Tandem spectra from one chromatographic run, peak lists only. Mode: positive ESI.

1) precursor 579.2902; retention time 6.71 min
{"m_z": [149.021, 160.983, 195.100, 203.056, 247.124, 249.002, 258.314, 265.022, 275.041, 341.045, 342.062, 353.264, 354.268, 401.243, 416.250, 418.836, 419.195, 577.375], "intensity": [33, 20, 19, 23, 20, 47, 24, 27, 21, 24, 24, 100, 24, 27, 20, 19, 20, 20]}

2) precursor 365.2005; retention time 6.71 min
{"m_z": [95.089, 109.105, 123.078, 126.048, 153.052, 157.102, 159.112, 163.098, 165.163, 179.145, 180.105, 193.173, 211.152, 222.187, 293.209, 331.913, 349.278, 358.202], "intensity": [35, 57, 35, 35, 79, 75, 38, 35, 38, 100, 45, 45, 40, 37, 44, 45, 40, 39]}

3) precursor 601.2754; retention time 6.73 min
{"m_z": [155.043, 204.044, 258.276, 266.968, 286.994, 288.341, 289.146, 299.192, 309.178, 349.188, 383.135, 425.231, 437.183, 444.198, 447.114, 507.354, 564.074, 599.296], "intensity": [85, 69, 75, 69, 80, 76, 66, 78, 68, 68, 73, 73, 71, 83, 71, 73, 76, 100]}

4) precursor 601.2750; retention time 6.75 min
{"m_z": [151.148, 252.114, 270.979, 288.997, 315.708, 321.145, 325.188, 331.184, 331.278, 335.259, 370.242, 410.229, 448.748, 462.046, 471.078, 485.258, 552.131, 598.287], "intensity": [100, 65, 67, 83, 68, 65, 67, 85, 78, 77, 70, 67, 67, 73, 68, 77, 68, 83]}

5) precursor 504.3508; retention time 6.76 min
{"m_z": [104.106, 123.083, 177.128, 195.008, 206.136, 219.057, 290.759, 348.018, 382.797, 382.968, 390.058, 405.182, 407.179, 422.412, 435.719, 445.262, 446.278, 459.278], "intensity": [50, 34, 30, 34, 30, 30, 27, 30, 26, 26, 34, 31, 29, 32, 31, 100, 45, 30]}

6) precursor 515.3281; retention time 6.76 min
{"m_z": [104.059, 129.069, 137.058, 145.047, 259.278, 284.141, 287.926, 299.192, 338.105, 343.185, 374.081, 392.787, 399.016, 405.266, 467.194, 472.245, 483.186, 489.185], "intensity": [65, 86, 67, 64, 68, 62, 79, 62, 64, 62, 82, 71, 62, 65, 73, 99, 100, 70]}

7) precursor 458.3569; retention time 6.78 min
{"m_z": [108.091, 113.000, 116.069, 116.093, 139.076, 190.170, 204.072, 231.128, 239.145, 243.859, 284.149, 286.204, 342.266, 343.266, 346.215, 372.167, 414.215, 441.250], "intensity": [28, 36, 32, 29, 34, 30, 31, 27, 30, 36, 27, 100, 69, 30, 48, 33, 30, 27]}

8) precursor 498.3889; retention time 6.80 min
{"m_z": [105.978, 111.083, 184.072, 193.168, 200.132, 220.139, 236.148, 247.155, 249.118, 265.101, 286.108, 303.233, 407.826, 432.365, 450.711, 480.362, 481.363, 496.335], "intensity": [11, 10, 14, 10, 10, 10, 100, 12, 10, 9, 10, 9, 11, 10, 9, 35, 9, 18]}

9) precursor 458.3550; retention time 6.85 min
{"m_z": [119.088, 132.076, 158.120, 160.924, 172.140, 230.139, 231.135, 286.201, 287.206, 293.180, 315.184, 337.106, 342.261, 343.270, 346.222, 348.195, 374.377, 392.810], "intensity": [22, 17, 16, 18, 17, 87, 20, 100, 28, 18, 17, 17, 72, 17, 41, 17, 16, 17]}

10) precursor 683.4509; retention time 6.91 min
{"m_z": [123.045, 293.179, 315.195, 321.135, 321.185, 365.908, 370.269, 410.258, 412.304, 449.221, 477.189, 503.199, 522.220, 531.765, 591.103, 619.724, 640.235, 680.438], "intensity": [65, 100, 65, 71, 68, 71, 84, 70, 79, 73, 70, 68, 70, 76, 67, 71, 71, 71]}

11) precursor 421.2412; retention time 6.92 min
{"m_z": [139.062, 146.984, 147.995, 164.933, 178.125, 194.045, 200.996, 203.042, 221.053, 231.010, 241.181, 242.189, 261.001, 289.976, 298.074, 321.144, 419.274, 419.335], "intensity": [30, 100, 30, 28, 27, 28, 27, 27, 70, 28, 28, 27, 35, 33, 30, 49, 78, 37]}

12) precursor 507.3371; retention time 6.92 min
{"m_z": [104.108, 131.078, 150.063, 150.949, 166.067, 184.076, 195.002, 215.822, 239.252, 242.991, 258.279, 313.114, 313.275, 341.187, 343.200, 373.210, 477.176, 505.326], "intensity": [50, 52, 48, 61, 60, 100, 49, 57, 96, 48, 61, 54, 90, 92, 53, 57, 53, 68]}

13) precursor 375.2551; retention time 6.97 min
{"m_z": [98.974, 104.104, 108.025, 131.085, 169.007, 205.123, 228.181, 236.108, 257.186, 261.027, 269.131, 284.277, 315.157, 316.993, 327.914, 334.863, 355.889, 357.294], "intensity": [69, 68, 61, 82, 92, 64, 64, 79, 69, 68, 61, 89, 61, 73, 100, 71, 90, 60]}

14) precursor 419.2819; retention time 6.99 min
{"m_z": [93.071, 123.083, 151.160, 158.102, 158.971, 166.083, 171.065, 219.107, 249.184, 255.176, 262.851, 285.109, 285.160, 294.146, 321.157, 369.193, 371.223, 402.299], "intensity": [71, 74, 69, 91, 100, 86, 71, 88, 79, 91, 74, 69, 78, 98, 76, 72, 74, 71]}

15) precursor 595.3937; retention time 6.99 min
{"m_z": [123.043, 216.141, 221.153, 225.110, 253.082, 255.097, 270.320, 301.137, 313.273, 317.142, 323.147, 350.268, 350.704, 433.275, 450.280, 462.817, 510.408, 530.357], "intensity": [70, 70, 62, 68, 61, 65, 87, 61, 62, 100, 58, 62, 61, 70, 58, 70, 61, 74]}

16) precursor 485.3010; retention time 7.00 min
{"m_z": [98.987, 116.069, 123.118, 155.014, 158.134, 173.018, 177.107, 264.127, 313.274, 314.270, 350.868, 356.836, 379.413, 383.150, 401.162, 402.187, 403.234, 468.555], "intensity": [19, 18, 14, 16, 18, 40, 14, 17, 100, 25, 15, 16, 16, 26, 17, 16, 23, 14]}

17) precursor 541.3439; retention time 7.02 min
{"m_z": [101.060, 124.989, 176.025, 237.762, 239.151, 270.288, 270.321, 289.244, 293.174, 307.190, 307.260, 315.209, 355.216, 365.288, 414.137, 431.873, 437.341, 457.399], "intensity": [67, 60, 56, 62, 51, 53, 100, 58, 58, 56, 68, 87, 53, 60, 53, 54, 62, 55]}

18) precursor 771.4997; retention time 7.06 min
{"m_z": [226.957, 302.040, 317.256, 380.236, 380.356, 406.289, 408.849, 410.331, 445.257, 454.858, 455.181, 485.219, 517.284, 533.056, 556.176, 641.672, 725.324, 771.488], "intensity": [16, 18, 20, 17, 18, 20, 19, 17, 23, 19, 18, 21, 18, 17, 16, 17, 17, 100]}

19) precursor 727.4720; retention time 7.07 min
{"m_z": [120.990, 161.094, 194.085, 214.956, 237.116, 263.135, 286.314, 333.202, 376.913, 404.294, 437.317, 455.206, 461.285, 592.769, 635.090, 678.548, 705.457, 716.592], "intensity": [93, 79, 86, 77, 100, 73, 66, 66, 71, 95, 80, 79, 79, 70, 95, 80, 68, 71]}

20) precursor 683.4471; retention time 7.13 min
{"m_z": [133.105, 134.090, 165.046, 177.110, 200.145, 209.072, 270.311, 295.198, 357.148, 377.264, 404.149, 406.289, 407.248, 413.264, 446.281, 501.508, 600.054, 639.248], "intensity": [84, 69, 64, 72, 100, 67, 77, 66, 64, 62, 77, 62, 75, 72, 72, 80, 66, 72]}

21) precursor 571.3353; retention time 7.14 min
{"m_z": [105.067, 113.087, 131.069, 197.048, 291.226, 293.172, 301.060, 301.140, 302.144, 303.150, 315.245, 391.215, 409.420, 467.341, 513.271, 555.429, 569.312, 569.361], "intensity": [14, 16, 13, 12, 19, 100, 12, 82, 51, 20, 13, 12, 15, 13, 12, 13, 22, 14]}

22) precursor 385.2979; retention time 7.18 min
{"m_z": [97.067, 107.083, 109.103, 113.062, 123.116, 133.063, 156.066, 157.097, 167.106, 204.097, 219.180, 234.929, 236.864, 264.155, 290.162, 296.139, 298.253, 324.331], "intensity": [61, 60, 57, 66, 78, 58, 100, 60, 56, 64, 58, 57, 66, 60, 66, 78, 62, 77]}

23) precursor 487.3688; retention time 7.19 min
{"m_z": [136.932, 174.079, 175.117, 195.000, 206.056, 236.144, 248.201, 249.190, 258.176, 270.325, 295.106, 305.883, 316.886, 353.145, 383.158, 401.166, 419.171, 470.393], "intensity": [45, 48, 43, 43, 50, 100, 46, 48, 44, 49, 48, 62, 43, 44, 56, 61, 98, 50]}

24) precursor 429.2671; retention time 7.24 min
{"m_z": [97.104, 107.087, 113.059, 115.006, 131.087, 139.116, 149.067, 181.099, 189.923, 210.964, 233.981, 289.119, 311.296, 315.194, 324.320, 352.226, 369.238, 427.297], "intensity": [21, 18, 25, 19, 19, 18, 19, 19, 19, 22, 22, 20, 66, 100, 31, 18, 35, 25]}

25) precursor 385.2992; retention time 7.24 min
{"m_z": [125.062, 127.110, 132.046, 148.114, 153.054, 164.974, 167.104, 176.107, 181.083, 201.123, 215.069, 220.768, 252.923, 271.323, 276.127, 308.916, 310.965, 373.223], "intensity": [88, 81, 66, 75, 75, 75, 75, 71, 73, 66, 73, 100, 86, 66, 73, 75, 81, 66]}

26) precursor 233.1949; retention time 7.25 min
{"m_z": [105.028, 119.090, 124.013, 129.069, 133.099, 135.115, 141.071, 145.104, 157.067, 159.119, 161.096, 168.926, 187.119, 189.161, 190.169, 202.134, 217.158, 218.163], "intensity": [21, 23, 19, 16, 19, 16, 19, 19, 22, 16, 51, 17, 17, 35, 19, 21, 100, 32]}

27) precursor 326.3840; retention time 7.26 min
{"m_z": [91.055, 110.107, 125.000, 151.116, 173.835, 174.989, 176.041, 176.083, 184.206, 185.212, 186.222, 187.231, 191.112, 218.903, 220.012, 230.937, 248.154, 262.905], "intensity": [28, 25, 34, 27, 30, 25, 29, 31, 76, 27, 100, 26, 33, 25, 27, 27, 36, 35]}

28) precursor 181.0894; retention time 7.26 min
{"m_z": [101.947, 103.059, 107.049, 109.057, 115.055, 168.955, 176.982], "intensity": [10, 12, 100, 17, 10, 12, 15]}

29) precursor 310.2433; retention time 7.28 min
{"m_z": [97.076, 99.981, 107.049, 135.089, 135.117, 145.971, 149.063, 150.945, 168.077, 181.073, 181.118, 191.068, 201.081, 211.966, 213.909, 219.095, 219.178, 234.003], "intensity": [33, 30, 100, 44, 41, 30, 29, 34, 30, 31, 31, 27, 36, 29, 28, 30, 36, 33]}

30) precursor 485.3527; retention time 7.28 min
{"m_z": [111.083, 111.121, 121.062, 172.968, 210.113, 233.035, 336.954, 349.174, 365.155, 377.215, 381.241, 383.158, 419.178, 421.219, 445.269, 456.153, 482.523, 483.238], "intensity": [54, 47, 46, 61, 43, 52, 45, 44, 46, 51, 46, 72, 61, 100, 100, 48, 44, 44]}

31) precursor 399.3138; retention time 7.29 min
{"m_z": [133.103, 135.117, 138.097, 146.046, 151.121, 153.062, 175.029, 206.971, 214.923, 219.183, 257.065, 260.160, 273.146, 286.309, 288.849, 307.117, 311.281, 361.308], "intensity": [61, 65, 49, 53, 56, 51, 56, 88, 47, 67, 48, 54, 54, 100, 57, 47, 49, 53]}

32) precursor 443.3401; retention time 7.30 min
{"m_z": [121.064, 125.023, 130.987, 155.014, 161.051, 164.923, 168.973, 208.135, 252.098, 271.147, 298.979, 329.195, 331.221, 357.185, 375.280, 414.209, 437.225, 441.280], "intensity": [86, 59, 100, 76, 56, 68, 59, 66, 76, 61, 61, 84, 65, 65, 66, 61, 62, 61]}

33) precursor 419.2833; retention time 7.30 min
{"m_z": [99.079, 113.034, 149.026, 162.136, 164.921, 167.038, 169.126, 171.039, 183.103, 194.906, 200.111, 243.977, 267.857, 270.213, 374.251, 392.756, 412.365, 419.278], "intensity": [21, 27, 24, 24, 21, 21, 27, 25, 22, 26, 29, 25, 21, 23, 26, 25, 24, 100]}

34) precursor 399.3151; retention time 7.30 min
{"m_z": [109.068, 133.098, 140.960, 168.084, 177.118, 181.049, 183.106, 212.146, 217.883, 223.132, 224.147, 231.101, 286.313, 291.215, 311.292, 346.401, 370.009, 399.309], "intensity": [18, 16, 23, 15, 17, 15, 16, 14, 17, 16, 20, 15, 31, 15, 24, 16, 16, 100]}

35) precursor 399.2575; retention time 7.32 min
{"m_z": [113.960, 122.091, 125.116, 148.073, 155.001, 179.038, 180.070, 197.014, 213.080, 214.938, 252.013, 287.089, 293.177, 311.212, 311.286, 312.956, 331.188, 342.187], "intensity": [35, 33, 37, 33, 35, 35, 42, 100, 41, 40, 45, 38, 38, 34, 40, 35, 36, 35]}

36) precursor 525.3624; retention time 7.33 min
{"m_z": [104.103, 113.095, 137.067, 206.136, 253.103, 258.283, 293.171, 327.158, 335.928, 341.308, 361.119, 387.226, 389.241, 404.221, 440.699, 450.749, 463.704, 523.318], "intensity": [54, 54, 58, 56, 92, 81, 69, 66, 58, 81, 58, 58, 65, 59, 65, 55, 59, 100]}

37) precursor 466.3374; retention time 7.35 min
{"m_z": [91.057, 133.011, 151.067, 156.136, 177.015, 199.151, 220.927, 228.146, 294.315, 318.885, 347.283, 378.204, 385.282, 409.038, 413.287, 437.188, 462.389, 464.310], "intensity": [29, 36, 34, 26, 29, 30, 27, 29, 100, 29, 31, 35, 33, 33, 30, 31, 38, 69]}

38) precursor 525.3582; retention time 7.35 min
{"m_z": [116.078, 165.133, 173.020, 183.210, 184.079, 191.074, 195.140, 235.164, 253.141, 265.160, 293.161, 340.180, 351.185, 352.174, 481.224, 522.676, 522.840, 525.353], "intensity": [13, 13, 15, 13, 18, 16, 13, 15, 13, 14, 13, 14, 21, 14, 14, 15, 13, 100]}

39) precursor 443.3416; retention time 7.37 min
{"m_z": [123.116, 165.086, 173.786, 181.130, 189.188, 193.126, 195.126, 200.988, 204.160, 208.129, 209.116, 236.139, 259.134, 277.214, 292.146, 351.047, 351.170, 443.338], "intensity": [7, 26, 7, 7, 6, 8, 7, 6, 9, 8, 8, 6, 7, 6, 7, 6, 7, 100]}

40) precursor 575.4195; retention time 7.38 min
{"m_z": [178.163, 182.057, 251.161, 255.100, 289.177, 293.173, 297.238, 308.158, 309.169, 329.163, 358.055, 365.193, 375.658, 379.234, 414.477, 515.311, 519.890, 575.414], "intensity": [21, 20, 24, 19, 22, 66, 32, 21, 21, 22, 20, 20, 25, 23, 20, 20, 20, 100]}

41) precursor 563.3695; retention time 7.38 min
{"m_z": [158.964, 165.133, 173.086, 198.070, 258.158, 267.121, 291.228, 293.169, 293.211, 352.256, 355.176, 358.100, 367.692, 381.329, 479.248, 501.325, 561.363, 563.374], "intensity": [46, 57, 44, 45, 42, 50, 56, 60, 49, 47, 44, 42, 42, 44, 49, 45, 74, 100]}

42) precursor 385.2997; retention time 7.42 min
{"m_z": [99.055, 119.088, 121.113, 148.117, 163.045, 167.108, 174.963, 177.078, 181.052, 199.062, 208.966, 216.106, 248.076, 277.134, 287.163, 290.322, 293.174, 339.839], "intensity": [36, 38, 38, 41, 36, 100, 36, 35, 41, 40, 37, 39, 43, 38, 35, 39, 36, 38]}

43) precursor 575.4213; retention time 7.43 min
{"m_z": [99.985, 105.071, 206.116, 215.130, 251.079, 272.962, 297.238, 298.239, 303.220, 321.242, 342.084, 349.177, 350.160, 394.362, 417.941, 445.302, 462.201, 573.825], "intensity": [40, 39, 37, 38, 43, 45, 100, 38, 38, 37, 45, 65, 44, 39, 37, 42, 50, 44]}

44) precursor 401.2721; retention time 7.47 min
{"m_z": [114.094, 121.097, 124.010, 180.073, 218.057, 219.086, 256.306, 284.159, 286.314, 290.135, 301.165, 305.212, 311.302, 330.063, 344.254, 366.419, 392.282, 399.310], "intensity": [13, 11, 11, 12, 15, 16, 11, 11, 14, 11, 12, 13, 20, 14, 22, 12, 12, 100]}

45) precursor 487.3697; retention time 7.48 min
{"m_z": [119.091, 149.099, 204.158, 209.110, 221.164, 240.097, 243.952, 261.153, 292.885, 305.209, 309.197, 332.297, 338.995, 349.185, 352.002, 365.143, 470.310, 473.345], "intensity": [60, 56, 56, 57, 62, 61, 64, 53, 52, 53, 100, 52, 70, 73, 70, 66, 58, 52]}

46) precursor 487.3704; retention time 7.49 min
{"m_z": [158.984, 162.073, 169.028, 207.063, 218.118, 219.101, 250.181, 285.133, 316.136, 351.054, 367.257, 389.269, 403.282, 404.317, 423.202, 428.863, 469.395, 485.289], "intensity": [56, 64, 48, 100, 47, 45, 45, 49, 49, 45, 47, 51, 47, 55, 45, 59, 57, 87]}

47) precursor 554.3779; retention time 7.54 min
{"m_z": [139.109, 157.100, 184.074, 215.145, 232.158, 290.206, 307.120, 309.156, 342.172, 383.326, 389.250, 415.251, 428.504, 441.137, 479.356, 493.291, 551.377, 554.371], "intensity": [11, 12, 17, 11, 9, 13, 10, 10, 10, 9, 10, 9, 9, 10, 10, 9, 14, 100]}

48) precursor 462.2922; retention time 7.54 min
{"m_z": [88.887, 109.068, 117.075, 137.065, 181.125, 202.130, 203.123, 204.046, 220.136, 226.146, 248.124, 292.721, 350.153, 397.173, 402.254, 403.185, 404.281, 460.265], "intensity": [48, 54, 49, 50, 100, 51, 73, 46, 47, 52, 62, 50, 70, 52, 48, 50, 49, 73]}

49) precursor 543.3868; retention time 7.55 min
{"m_z": [157.101, 159.134, 175.134, 186.124, 193.115, 205.128, 215.162, 233.176, 255.014, 263.173, 275.143, 279.154, 302.203, 319.197, 459.824, 501.066, 505.326, 508.462], "intensity": [100, 41, 86, 37, 42, 35, 31, 35, 41, 64, 36, 38, 43, 33, 40, 34, 34, 37]}

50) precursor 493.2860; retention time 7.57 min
{"m_z": [101.024, 123.080, 138.097, 157.129, 166.059, 168.076, 185.131, 191.109, 221.052, 323.138, 349.281, 354.421, 360.226, 427.149, 433.167, 433.250, 461.468, 491.318], "intensity": [79, 71, 71, 67, 73, 71, 67, 64, 73, 65, 68, 73, 71, 88, 70, 100, 67, 98]}

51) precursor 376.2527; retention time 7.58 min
{"m_z": [90.981, 101.884, 123.835, 136.115, 149.097, 155.031, 155.107, 157.094, 164.108, 182.124, 207.206, 221.159, 240.896, 264.122, 289.183, 316.228, 352.883, 374.309], "intensity": [35, 39, 34, 34, 35, 41, 59, 32, 79, 37, 34, 34, 41, 100, 40, 62, 34, 35]}

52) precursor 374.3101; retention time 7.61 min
{"m_z": [133.958, 136.111, 155.068, 155.108, 175.089, 192.093, 195.114, 200.948, 211.103, 222.122, 243.136, 263.128, 264.130, 288.095, 317.135, 334.099, 335.148, 336.209], "intensity": [67, 95, 92, 77, 92, 66, 81, 100, 100, 75, 69, 67, 84, 67, 88, 66, 69, 83]}

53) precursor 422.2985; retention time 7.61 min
{"m_z": [113.000, 119.088, 121.062, 136.074, 179.113, 186.081, 193.118, 211.092, 241.927, 250.145, 251.146, 295.113, 310.163, 312.885, 363.263, 365.185, 404.294, 406.302], "intensity": [35, 35, 44, 34, 38, 36, 34, 42, 34, 100, 68, 45, 46, 39, 57, 45, 36, 39]}

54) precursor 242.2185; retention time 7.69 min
{"m_z": [95.092, 95.991, 109.011, 117.068, 128.060, 133.102, 142.082, 144.066, 145.099, 149.062, 166.958, 180.080, 192.987, 200.130, 210.141, 226.141], "intensity": [100, 35, 35, 32, 57, 51, 32, 41, 37, 43, 19, 46, 33, 40, 31, 35]}

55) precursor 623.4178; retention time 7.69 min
{"m_z": [155.008, 177.101, 272.301, 275.222, 283.168, 292.312, 295.172, 326.182, 341.863, 374.302, 377.229, 377.254, 382.208, 425.144, 462.293, 550.327, 605.396, 605.437], "intensity": [33, 35, 32, 38, 37, 33, 48, 35, 31, 53, 100, 32, 31, 35, 35, 31, 67, 34]}

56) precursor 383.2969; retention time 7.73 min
{"m_z": [105.068, 121.100, 123.118, 133.102, 134.096, 135.114, 148.112, 149.097, 149.113, 166.123, 176.106, 176.136, 194.117, 212.126, 225.038, 230.019, 248.025, 268.185], "intensity": [26, 36, 28, 27, 73, 28, 100, 26, 26, 48, 52, 32, 66, 43, 27, 30, 50, 29]}

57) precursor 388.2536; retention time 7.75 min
{"m_z": [121.101, 134.097, 148.111, 149.027, 149.097, 166.122, 167.107, 176.107, 194.119, 212.128, 216.100, 217.108, 223.132, 255.185, 276.120, 328.228, 329.233, 341.181], "intensity": [34, 19, 74, 25, 78, 33, 27, 47, 58, 15, 37, 13, 14, 14, 100, 31, 21, 17]}

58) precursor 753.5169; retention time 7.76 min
{"m_z": [117.094, 168.076, 217.157, 239.126, 338.042, 379.280, 388.244, 389.247, 393.308, 394.199, 403.828, 426.195, 426.224, 467.813, 474.305, 510.568, 522.878, 635.513], "intensity": [16, 16, 19, 16, 19, 16, 100, 26, 17, 16, 17, 15, 16, 17, 16, 18, 16, 16]}

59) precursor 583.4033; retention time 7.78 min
{"m_z": [175.130, 177.121, 215.145, 244.170, 291.215, 301.137, 302.213, 308.091, 374.320, 395.212, 447.278, 517.382, 553.371, 563.899, 580.351, 581.330, 581.384, 581.872], "intensity": [41, 39, 70, 36, 51, 33, 100, 33, 53, 39, 41, 39, 42, 37, 46, 55, 38, 38]}

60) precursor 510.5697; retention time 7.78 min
{"m_z": [104.112, 113.133, 179.113, 181.134, 207.063, 218.100, 248.057, 254.284, 282.320, 307.037, 325.102, 342.283, 373.250, 429.885, 492.544, 508.320, 508.352, 510.563], "intensity": [17, 16, 22, 22, 16, 18, 18, 26, 22, 22, 17, 17, 17, 20, 29, 20, 17, 100]}

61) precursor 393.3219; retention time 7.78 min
{"m_z": [123.041, 149.043, 154.991, 155.014, 174.092, 197.143, 206.153, 209.084, 211.132, 220.169, 262.035, 262.177, 263.184, 276.191, 303.190, 319.250, 326.269, 365.147], "intensity": [18, 12, 12, 10, 11, 13, 10, 12, 11, 14, 12, 100, 11, 28, 10, 11, 11, 13]}

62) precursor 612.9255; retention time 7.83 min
{"m_z": [161.111, 165.099, 175.134, 231.137, 298.150, 307.110, 309.148, 309.206, 317.226, 325.274, 333.237, 372.259, 443.242, 535.359, 592.273, 610.267, 610.370, 612.918], "intensity": [51, 69, 52, 72, 62, 49, 59, 62, 62, 56, 59, 52, 62, 52, 60, 100, 57, 49]}

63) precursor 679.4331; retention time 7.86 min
{"m_z": [133.105, 180.054, 215.180, 225.113, 229.105, 250.143, 255.198, 320.304, 332.246, 369.189, 374.310, 375.179, 391.340, 419.288, 425.083, 598.227, 620.410, 676.437], "intensity": [36, 26, 27, 26, 28, 29, 24, 24, 30, 26, 100, 27, 24, 25, 28, 26, 24, 24]}

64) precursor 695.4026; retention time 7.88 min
{"m_z": [258.084, 301.137, 311.117, 313.191, 322.241, 338.200, 349.184, 349.232, 374.299, 375.314, 379.358, 411.254, 418.201, 511.568, 616.937, 647.421, 660.368, 695.394], "intensity": [32, 32, 33, 34, 36, 32, 32, 32, 62, 35, 32, 32, 36, 39, 37, 36, 35, 100]}

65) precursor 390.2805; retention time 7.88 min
{"m_z": [123.085, 148.112, 149.023, 149.131, 151.077, 157.097, 162.103, 189.073, 197.048, 213.179, 216.051, 296.342, 303.216, 305.188, 316.132, 335.869, 361.195, 377.152], "intensity": [73, 64, 100, 56, 61, 54, 58, 56, 59, 59, 73, 62, 93, 61, 62, 80, 56, 61]}

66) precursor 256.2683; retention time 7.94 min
{"m_z": [88.073, 96.093, 102.089, 107.086, 109.109, 116.103, 130.125, 142.080, 144.137, 149.102, 172.108, 173.124, 178.995, 198.131, 203.092, 218.933, 252.962, 254.196], "intensity": [40, 40, 100, 48, 44, 40, 69, 50, 42, 38, 52, 50, 40, 39, 39, 38, 43, 46]}

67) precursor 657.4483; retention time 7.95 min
{"m_z": [267.123, 268.121, 269.131, 285.136, 323.184, 324.192, 343.193, 386.274, 415.171, 433.192, 433.321, 471.236, 472.235, 485.323, 527.306, 583.366, 597.288, 610.783], "intensity": [100, 26, 28, 17, 81, 23, 17, 16, 26, 20, 20, 23, 25, 16, 40, 25, 16, 16]}

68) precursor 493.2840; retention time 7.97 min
{"m_z": [134.078, 136.111, 167.070, 181.081, 183.064, 185.083, 193.079, 203.095, 317.169, 320.115, 385.206, 424.270, 435.272, 436.271, 439.249, 490.311, 491.331, 491.409], "intensity": [44, 42, 70, 41, 70, 100, 50, 40, 46, 41, 41, 45, 68, 50, 48, 48, 47, 45]}

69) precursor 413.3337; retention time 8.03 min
{"m_z": [105.075, 109.105, 125.018, 131.085, 131.975, 153.015, 183.066, 184.079, 189.097, 203.118, 235.145, 323.192, 339.710, 345.153, 367.194, 368.204, 371.153, 406.216], "intensity": [52, 44, 48, 45, 50, 41, 44, 41, 45, 45, 51, 50, 47, 43, 100, 46, 45, 44]}

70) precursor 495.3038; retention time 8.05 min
{"m_z": [156.960, 158.965, 160.102, 165.047, 165.130, 178.173, 183.065, 184.079, 226.983, 227.097, 236.126, 251.126, 261.104, 281.278, 411.262, 434.266, 493.288, 493.353], "intensity": [27, 31, 34, 26, 39, 26, 33, 26, 43, 26, 27, 44, 26, 25, 29, 28, 37, 100]}

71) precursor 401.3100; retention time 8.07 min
{"m_z": [123.081, 125.058, 126.068, 128.081, 135.045, 153.054, 154.064, 175.118, 185.085, 195.114, 264.269, 299.185, 337.200, 343.199, 359.283, 369.767, 395.259, 398.288], "intensity": [46, 44, 35, 35, 35, 100, 36, 38, 37, 46, 49, 45, 64, 40, 52, 42, 52, 41]}

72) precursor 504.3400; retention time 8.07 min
{"m_z": [109.105, 133.066, 152.084, 217.161, 218.121, 233.205, 235.142, 247.094, 275.163, 278.238, 335.218, 388.142, 395.173, 444.304, 459.307, 501.375, 502.315, 502.377], "intensity": [42, 53, 40, 49, 45, 41, 41, 49, 42, 42, 50, 40, 60, 100, 41, 96, 59, 52]}

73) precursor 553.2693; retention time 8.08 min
{"m_z": [108.087, 119.084, 135.108, 179.147, 227.088, 267.143, 277.183, 286.303, 293.252, 334.200, 348.196, 349.204, 519.834, 550.523, 551.222, 551.257, 551.306, 551.357], "intensity": [71, 56, 69, 54, 51, 60, 70, 51, 61, 55, 54, 71, 52, 62, 60, 52, 86, 100]}

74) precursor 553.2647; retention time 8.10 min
{"m_z": [164.915, 173.056, 181.051, 183.063, 275.166, 281.074, 309.170, 310.134, 315.951, 335.223, 419.194, 435.216, 528.871, 533.262, 534.254, 549.818, 551.269, 551.352], "intensity": [58, 64, 64, 67, 67, 65, 57, 61, 65, 74, 70, 62, 90, 73, 74, 73, 73, 100]}

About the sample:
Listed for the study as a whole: Acropora, Porites
MS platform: maXis
Sample: extract: 70% methanol; transect sample: E; material: coral or algae tissue disc; method: maXis qTOF positive mode; setting: Flint island
Title: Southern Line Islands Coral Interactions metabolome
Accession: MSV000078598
